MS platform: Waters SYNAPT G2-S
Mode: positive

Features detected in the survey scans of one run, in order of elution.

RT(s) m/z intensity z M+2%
453 177.164 4.7e3 - -
453 319.189 4.6e3 - -
453 401.193 1.6e3 - -
453 301.140 1.1e3 - -
458 334.203 1.8e3 - -
458 388.115 1.8e3 - -
458 366.134 1.6e3 - -
458 289.178 1.4e3 - -
461 333.204 4.1e3 - -
461 404.083 4.0e3 - -
461 361.233 1.2e3 - -
466 414.268 8.0e2 - -
470 357.203 3.8e3 - -
470 140.997 5.1e2 - -
475 336.250 3.6e3 - -
475 259.167 2.2e3 - -
475 303.193 1.2e3 - -
478 279.231 3.7e3 - -
478 792.586 4.3e2 - -
482 307.187 2.9e3 - -
482 142.987 1.3e3 - -
482 268.299 9.1e2 - -
482 365.101 4.9e2 - -
482 245.880 4.4e2 - -
487 100.957 4.4e3 - -
487 115.965 3.1e3 - -
487 387.177 2.5e3 1 -
487 369.166 1.1e3 - -
487 295.227 7.0e2 - -
487 215.890 6.2e2 - -
487 301.177 5.3e2 - -
487 243.102 4.8e2 - -
490 833.390 3.4e3 - -
490 286.309 2.3e3 - -
490 423.324 2.2e3 - -
490 292.224 1.3e3 - -
490 367.243 1.2e3 - -
490 350.208 1.1e3 - -
490 595.284 1.0e3 - -
490 243.884 9.8e2 - -
